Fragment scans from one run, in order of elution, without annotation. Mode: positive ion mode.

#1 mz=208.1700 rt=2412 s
Peak m/z = 166.1243 166.1589 208.1694
Abund = 9 6 1000

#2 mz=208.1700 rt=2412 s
Peak m/z = 93.0905 116.1442 124.1670 132.1540 133.1647 148.8656 152.1976 153.1521 173.1791 180.1811 181.0963 182.0866 188.1231 190.1516 191.1271
Abund = 173 494 147 56 121 389 194 55 148 491 114 214 61 1000 800

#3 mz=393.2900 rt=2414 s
Peak m/z = 113.1059 115.1563 149.0986 150.0443 151.0311 154.9285 167.1254 261.2788 262.3252 279.1758 280.2101 281.1696 333.2364 334.2438 335.2059 348.6729 352.3744 357.3593 358.3635 365.2634 375.3943 376.3840
Abund = 375 114 579 563 314 118 82 122 155 107 482 1000 255 102 140 116 79 140 78 83 952 480

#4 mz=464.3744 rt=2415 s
Peak m/z = 419.3486 428.3442 446.5301 447.3567
Abund = 1000 32 144 225

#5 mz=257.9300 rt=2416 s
Peak m/z = 150.1915 154.1515 155.1203 165.1912 180.1577 196.2079 197.1954 198.0710 199.1938 201.1803 212.1890 213.2145 216.2207 222.1971 229.2088 230.1587 235.2452 239.2243 240.1762 241.1439
Abund = 36 32 31 55 51 54 71 110 106 52 46 51 78 60 44 45 30 43 325 1000

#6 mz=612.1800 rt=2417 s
Peak m/z = 149.0447 167.0552 221.0839 222.0844 223.0802 239.0939 241.0914 281.0507 283.0482 283.2612 285.0092 286.0099 287.0064 299.0618 300.0605 301.0592 355.0694 356.0705 357.0674 402.9814 417.0341 420.9956
Abund = 237 49 349 62 123 127 65 106 113 59 249 86 211 178 90 135 636 406 1000 165 135 71

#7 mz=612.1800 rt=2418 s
Peak m/z = 221.1772 281.0348 283.1418 355.1168 356.1258 357.1060 371.2053 373.1050 579.1478 594.6998 595.3482
Abund = 36 49 39 651 402 1000 49 43 74 87 144

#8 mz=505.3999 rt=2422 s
Peak m/z = 217.1856 219.2216 221.2688 281.2011 282.0839 283.1723 284.0188 319.3327 323.4035 341.2095 361.3283 405.4457 415.1125 417.3506 470.4283 488.8605
Abund = 177 64 125 456 100 1000 48 175 319 152 115 136 290 560 77 584

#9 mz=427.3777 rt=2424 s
Peak m/z = 129.0518 141.1404 185.1732 268.3369 269.2537 287.3109 297.2135 313.3853 315.2377 339.3558 343.0924 353.3976 367.3012 369.3160 385.4752 409.4237 410.4142
Abund = 191 39 193 33 1000 234 85 47 312 33 54 48 99 49 31 259 89

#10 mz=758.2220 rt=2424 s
Peak m/z = 124.9995 146.9823 149.0448 167.0550 184.0731 221.0839 225.0424 239.0944 281.0511 285.0098 299.0616 326.9665 341.0188 344.9764 355.0702 359.0280 415.0368
Abund = 42 32 342 92 1000 159 168 99 281 98 399 38 177 152 74 255 93

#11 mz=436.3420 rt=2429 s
Peak m/z = 322.9188 325.0020 378.4131 390.2427 391.3563 418.4243 419.4094 427.8661
Abund = 33 34 49 35 1000 157 60 33

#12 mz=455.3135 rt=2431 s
Peak m/z = 175.1394 199.1709 212.1847 267.1587 281.2229 283.2183 315.1753 341.3965 367.3182 369.2376 369.9652 371.3144 381.3736 383.0154 393.3183 395.2455 397.1758 412.2887 413.3753 437.4910 438.4419 447.2162
Abund = 131 86 64 64 73 115 203 130 100 94 99 272 74 74 66 405 90 100 67 1000 461 101

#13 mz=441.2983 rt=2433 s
Peak m/z = 129.0813 265.2394 269.2042 283.1385 301.2279 315.2817 348.9874 353.2883 355.3453 357.2647 359.2330 367.1934 369.2423 380.2534 381.2626 382.3156 383.4133 395.2536 397.2030 405.2773 423.3354 424.3840
Abund = 76 73 242 154 121 366 55 103 67 279 57 91 54 73 336 137 61 120 86 217 1000 346

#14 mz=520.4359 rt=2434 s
Peak m/z = 153.0408 264.1869 401.0996 435.4005 459.9547 461.3634 462.3916 474.4972 475.4314 476.5584 477.1965 485.3573 502.5874 503.4645 504.3814 511.9559
Abund = 31 42 43 69 104 75 32 54 79 35 37 80 495 1000 32 70

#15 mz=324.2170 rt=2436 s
Peak m/z = 106.9263 106.9559 116.0647 119.8750 131.9605 149.0237 164.1069 249.7260 259.0273 306.1693 306.2445 318.9384
Abund = 380 445 376 361 349 524 579 432 380 1000 658 402

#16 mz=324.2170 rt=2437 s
Peak m/z = 264.2202 265.2568 279.1430 280.1861 282.1563 289.3307 306.2834 307.2285
Abund = 138 66 1000 32 52 40 350 108

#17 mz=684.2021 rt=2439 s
Peak m/z = 149.0448 167.0556 221.0839 223.0630 225.0426 239.0945 266.9992 281.0507 285.0096 295.1023 299.0616 341.0179 355.0699 359.0282 400.9853 418.9936 429.0881 475.0051
Abund = 344 73 416 69 347 190 47 123 247 32 158 711 674 1000 107 64 395 57

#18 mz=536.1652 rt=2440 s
Peak m/z = 147.0663 149.0448 167.0553 193.0496 221.0841 223.0631 225.0427 239.0943 281.0512 283.0314 299.0617 326.9655 341.0178 344.9765 355.0699 359.0282 415.0369 417.8574
Abund = 34 718 155 39 148 90 70 65 786 31 1000 87 99 357 34 139 203 44

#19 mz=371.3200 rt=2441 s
Peak m/z = 101.0598 111.0443 114.0215 119.9248 129.0544 133.0858 147.0648 152.0006 157.2033 177.1117 186.2320 211.0879 239.1838 268.2640 283.1029 285.0084 353.2906 355.0723
Abund = 297 749 130 125 798 1000 212 132 126 245 152 148 143 507 132 361 143 409

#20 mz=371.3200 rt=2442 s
Peak m/z = 111.1138 129.0106 133.1737 147.0704 177.1528 197.1090 221.1803 227.2170 241.2400 259.1835 265.2427 268.2827 283.2439 293.2067 311.2492 312.2275 313.3015 327.3877 339.2591 353.3132 354.3518 355.1098
Abund = 78 247 66 279 92 34 41 36 355 1000 65 60 108 39 101 34 47 54 39 366 200 654

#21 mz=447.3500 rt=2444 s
Peak m/z = 107.0547 128.9547 149.0232 190.1740 328.8335 337.7496 387.3132 392.4250 399.3319 429.3665 440.9915 443.4032
Abund = 42 54 1000 43 72 42 50 53 43 44 38 58

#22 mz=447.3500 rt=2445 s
Peak m/z = 85.0910 141.0680 148.9931 289.0508 307.1898 387.2996 429.3574 430.3442 431.1387
Abund = 218 791 65 1000 351 35 177 67 113

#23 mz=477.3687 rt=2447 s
Peak m/z = 123.1243 271.2033 297.2241 341.3831 357.2128 359.2622 389.4383 392.4227 393.1024 403.3235 417.3015 418.2775 419.3741 431.4401 433.3589 441.4183 442.4137 447.5436 449.4945 459.4049 460.4118 461.3878
Abund = 57 57 66 62 99 72 52 57 83 116 288 112 87 105 132 72 68 60 53 779 1000 72

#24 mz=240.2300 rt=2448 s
Peak m/z = 108.0747 115.1076 123.1250 154.1083 155.0737 167.1868 168.1103 169.1726 177.1775 177.9828 178.9814 181.1175 183.1279 184.2249 194.2115 195.1639 198.1888 199.1125 200.0616 204.1701 222.1801 223.1525
Abund = 65 86 61 51 65 119 148 195 42 47 126 259 48 70 102 290 211 54 68 56 1000 815

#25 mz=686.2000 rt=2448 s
Peak m/z = 149.0447 221.0844 222.0851 223.0796 225.0427 239.0951 285.0077 287.0062 299.0612 341.0172 342.0173 343.0157 355.0697 356.0698 357.0676 359.0283 360.0292 361.0259 402.9814 429.0887 430.0893 431.0858
Abund = 512 558 128 166 306 234 236 136 175 523 294 630 536 215 619 849 491 1000 194 215 178 556

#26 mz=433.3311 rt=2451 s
Peak m/z = 99.0741 127.0860 141.1052 149.0813 167.0912 209.0692 273.7000 275.1611 289.1105 293.1509 307.2231 319.0541 320.9722 322.9693 373.2069 415.3936 416.3536 424.8402
Abund = 247 832 913 58 31 36 30 978 1000 436 341 41 353 197 58 222 147 37

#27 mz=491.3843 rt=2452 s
Peak m/z = 211.0945 269.2520 270.2034 329.2274 342.7278 359.3104 371.2596 403.3146 407.2284 428.0878 429.5074 431.3015 432.1372 433.3575 434.6725 446.5192 447.2785 455.5216 456.5374 473.3809 474.3040 482.9001
Abund = 47 46 51 80 54 48 68 54 84 67 46 258 70 107 66 57 75 57 54 1000 325 92

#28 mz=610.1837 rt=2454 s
Peak m/z = 147.0654 149.0448 167.0552 221.0840 225.0427 239.0946 266.9991 268.9782 281.0511 283.2626 285.0096 299.0616 326.9664 339.0385 344.9761 355.0697 359.0281 400.9845 415.0368 418.9950
Abund = 32 471 101 496 78 235 145 46 332 82 1000 449 34 32 156 659 35 275 53 141

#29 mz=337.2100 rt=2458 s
Peak m/z = 143.0439 185.0597 217.1067 221.2060 250.0484 255.2795 263.2634 277.3368 279.1722 279.7844 293.1662 295.3483 299.0399 319.3111 320.3252
Abund = 32 35 104 30 32 38 48 576 119 37 37 225 31 1000 197

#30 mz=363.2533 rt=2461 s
Peak m/z = 99.1098 148.9937 195.2068 235.2880 247.1261 265.2599 303.3136 305.0831 307.3514 319.1841 321.2509 327.3085 345.2678 346.3065
Abund = 494 169 44 32 1000 175 75 46 38 51 53 32 317 100

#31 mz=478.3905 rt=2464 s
Peak m/z = 361.1747 395.2930 417.1708 419.3496 420.3467 421.3859 422.4302 433.4445 434.3900 435.5033 436.3852 443.3462 447.4018 461.4395 462.3506 463.3051 471.2319 473.7894
Abund = 55 39 37 123 54 70 33 135 1000 40 31 104 35 519 493 40 37 48

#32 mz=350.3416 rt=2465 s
Peak m/z = 111.0982 121.1296 149.1238 185.0346 234.2512 247.1984 251.2395 253.2758 266.2340 275.2280 276.1484 289.2490 290.2699 291.2833 292.2063 293.3105 305.3160 309.2486 315.2406 323.3155 332.3558 333.3640
Abund = 50 67 48 63 76 88 257 77 210 56 92 50 456 276 73 102 260 172 174 88 1000 834

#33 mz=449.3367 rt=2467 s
Peak m/z = 289.2314 290.2833 306.7803 313.2020 319.3457 326.3612 328.9835 332.0631 352.4318 364.3276 371.3216 375.4591 389.3043 390.3128 391.2860 405.3897 406.2268 413.2487 417.4579 418.9864 431.4351 432.2520
Abund = 59 152 49 37 41 53 56 58 42 47 43 44 249 103 56 61 97 138 37 45 1000 385

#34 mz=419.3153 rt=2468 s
Peak m/z = 71.0869 127.1192 148.9859 275.1361 293.1585 401.3895 402.2599
Abund = 54 360 296 1000 174 61 43

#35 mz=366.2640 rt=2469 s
Peak m/z = 139.1557 153.1847 155.1727 196.1849 206.9510 221.2517 265.2885 279.1661 289.3470 292.2830 304.3142 306.1460 307.2266 308.1796 309.1555 320.3837 328.9554 331.2327 340.2025 348.3071 349.3612 350.0441
Abund = 62 42 40 60 58 41 41 48 89 48 63 137 153 136 301 44 48 204 130 1000 873 68

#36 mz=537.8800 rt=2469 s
Peak m/z = 149.0447 151.0417 167.0552 223.0657 281.0510 282.0515 283.0484 299.0616 300.0613 301.0588 304.9025 322.9135 343.0187 344.9757 346.9708 361.0268 415.0364 416.0363 417.0343 419.8516 478.8648 505.1047
Abund = 625 208 105 131 667 325 710 742 367 899 145 248 105 104 176 150 142 170 926 472 1000 198

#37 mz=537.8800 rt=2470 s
Peak m/z = 281.0930 282.0077 283.0627 477.5570 480.5827 493.3885 494.6736 504.3549 505.2213 519.6989 520.3785 521.1843
Abund = 90 56 110 45 32 32 30 39 303 112 280 1000

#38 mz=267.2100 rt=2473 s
Peak m/z = 123.1208 139.1589 155.1252 169.1357 189.2413 193.2350 194.2181 203.2429 207.1797 221.2048 249.2983 250.1720
Abund = 98 38 46 196 34 1000 78 31 89 132 626 62

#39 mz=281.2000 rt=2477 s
Peak m/z = 149.1050 150.0540 151.1033 182.1671 205.2305 206.1792 207.1558 221.1677 223.2832 235.2736 239.2896 263.2408 264.1537
Abund = 53 72 105 32 281 399 1000 109 41 67 49 441 91

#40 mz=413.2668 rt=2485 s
Peak m/z = 128.8395 171.0944 255.2382 269.2378 273.1563 283.1547 287.3066 295.2928 301.1480 302.2409 313.2367 339.2409 353.1349 354.0697 355.2866 367.2934 368.1812 369.2283 371.1691 377.1889 395.4401 396.3031
Abund = 206 97 382 374 202 91 82 59 872 169 136 97 265 68 131 56 61 57 59 83 1000 231

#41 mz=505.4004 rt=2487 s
Peak m/z = 245.2477 321.2500 370.9276 385.2158 412.2757 417.4806 420.2353 429.3715 431.2935 443.4195 445.0398 445.9976 446.9778 447.6714 459.5193 461.3888 463.4575 487.4622 488.3788 489.3091 495.9949 497.0753
Abund = 68 93 75 123 63 62 61 82 68 63 148 87 74 163 118 73 59 1000 399 62 65 827

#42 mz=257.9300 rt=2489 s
Peak m/z = 90.1189 111.1375 139.1240 140.1603 182.0389 183.2057 196.2168 198.2055 199.2377 200.0919 216.1754 223.2648 230.1595 240.2620 241.2001
Abund = 96 33 49 39 79 31 31 69 31 32 84 60 44 476 1000

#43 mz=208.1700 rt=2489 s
Peak m/z = 166.0857 166.1242 166.1588 208.1694
Abund = 6 9 5 1000

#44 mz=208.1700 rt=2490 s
Peak m/z = 81.1028 97.9721 116.0707 120.0460 122.0573 123.1370 152.1993 163.1606 166.1720 167.0288 191.1300
Abund = 71 120 144 154 98 173 325 32 1000 355 892

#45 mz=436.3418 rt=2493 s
Peak m/z = 325.0916 376.1712 391.2525 418.3052 419.3594
Abund = 31 45 1000 157 64

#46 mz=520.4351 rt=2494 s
Peak m/z = 433.2656 435.3764 457.2522 460.2501 461.2435 463.2108 475.3799 476.5633 484.5281 485.2992 502.3818 503.3577 504.3943 511.4056 512.2220
Abund = 41 38 44 53 50 48 48 35 38 39 378 1000 44 48 33

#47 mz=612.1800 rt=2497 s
Peak m/z = 149.0448 167.0556 221.0840 222.0844 223.0800 239.0944 241.0908 281.0515 282.0519 283.0488 285.0095 286.0096 287.0065 299.0610 300.0601 301.0576 355.0695 356.0705 357.0674 402.9825 417.0331 420.9928
Abund = 225 53 286 79 127 150 73 110 57 92 277 82 206 211 71 142 639 368 1000 185 138 59

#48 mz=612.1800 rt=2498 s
Peak m/z = 221.1831 281.1406 283.2800 355.1775 356.1883 357.1832 371.1342 372.2133 373.2795 417.3076 554.5973 567.7364 576.6711 579.1453 594.1251 595.2565
Abund = 55 52 46 669 351 1000 48 35 55 31 73 39 36 73 91 193

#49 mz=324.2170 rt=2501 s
Peak m/z = 263.3316 265.3251 268.3361 279.2638 280.1585 281.1771 296.3706 305.7213 306.3767 307.3520
Abund = 32 36 35 1000 30 33 31 38 269 184

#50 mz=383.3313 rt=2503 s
Peak m/z = 107.0184 109.1253 147.1593 157.1913 161.2031 193.1900 201.0774 267.3172 271.3397 281.3336 295.2513 301.3067 309.3759 323.1226 324.0015 325.2218 326.0739 327.2657 347.1904 365.3636 366.4178 379.1923
Abund = 53 61 45 76 63 55 65 67 43 57 98 65 42 541 82 121 45 115 40 1000 325 42

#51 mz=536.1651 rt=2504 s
Peak m/z = 147.0656 149.0448 167.0552 193.0496 221.0839 223.0632 225.0428 239.0950 281.0510 299.0616 320.9205 326.9653 341.0174 344.9760 358.8429 359.0278 415.0365 417.8566 476.8704
Abund = 38 688 161 41 135 104 88 61 759 1000 44 82 90 372 50 161 199 151 32

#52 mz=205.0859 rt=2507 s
Peak m/z = 149.0972 187.9239 205.0860
Abund = 880 1000 944

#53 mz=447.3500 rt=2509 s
Peak m/z = 85.1196 99.1098 141.0818 149.0154 289.1565 307.2341 387.1852 389.3118 429.3523 430.2255 431.1911
Abund = 219 204 745 61 1000 353 40 37 155 34 97

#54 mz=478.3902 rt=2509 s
Peak m/z = 109.8552 167.9942 176.8001 204.8460 238.8432 263.9005 271.9386 304.9051 322.9141 327.7370 360.8388 394.8512 419.8527
Abund = 35 167 40 41 38 66 36 176 271 35 415 50 1000

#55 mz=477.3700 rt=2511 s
Peak m/z = 197.1988 285.2835 357.2723 358.2785 387.2119 389.8159 392.2325 393.1169 403.3080 404.3567 414.4785 415.4305 417.2810 418.2698 419.3058 421.3391 435.4018 441.4709 459.4109 460.3736 461.2829 469.0800
Abund = 68 63 90 53 52 47 72 101 113 53 76 73 246 43 138 76 133 112 851 1000 80 91

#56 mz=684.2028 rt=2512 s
Peak m/z = 147.0654 149.0447 167.0557 207.0314 221.0839 223.0633 225.0423 239.0945 281.0518 285.0094 299.0617 341.0177 355.0695 359.0280 400.9848 418.9935 429.0880 475.0031
Abund = 36 361 81 37 401 60 307 174 114 215 180 674 605 1000 109 57 386 57

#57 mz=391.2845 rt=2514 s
Peak m/z = 71.1023 113.1067 148.9768 166.9930 261.1368 279.1501
Abund = 156 373 926 197 192 1000

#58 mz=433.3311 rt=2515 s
Peak m/z = 85.1090 127.0579 141.1438 149.0632 275.1687 289.1657 293.3003 307.2791 319.0316 321.0047 323.1283 415.3764 416.4285 425.0665
Abund = 409 654 788 78 930 1000 265 255 32 156 126 147 128 35

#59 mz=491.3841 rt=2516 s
Peak m/z = 123.0884 329.0620 363.3425 371.2441 403.3598 417.4505 419.1824 428.3704 431.2480 431.8559 432.6896 433.4818 435.3611 445.7034 446.4228 448.5090 449.4489 472.8758 473.5128 474.4455 475.3708 482.9077
Abund = 63 57 54 75 139 79 78 58 322 125 67 174 63 57 78 124 79 105 1000 368 66 254

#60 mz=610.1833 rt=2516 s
Peak m/z = 149.0448 167.0555 221.0839 239.0946 266.9989 281.0511 285.0096 299.0616 344.9757 355.0697 400.9842 415.0369 418.9947
Abund = 163 39 275 126 34 143 266 181 42 1000 107 92 61

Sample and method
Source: Mus musculus; MERS coronavirus
Acquired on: LTQ Orbitrap Velos
Sample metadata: material: lung; treatment: icMERS-CoV MA1 infection, 5x10^4 pfu; dose: 5x10^4 pfu; method: lipidomics LC-MS/MS positive mode, LTQ Orbitrap Velos, HSS T3; strain: C57BL/6J-hDPP4; time: day 7
Project: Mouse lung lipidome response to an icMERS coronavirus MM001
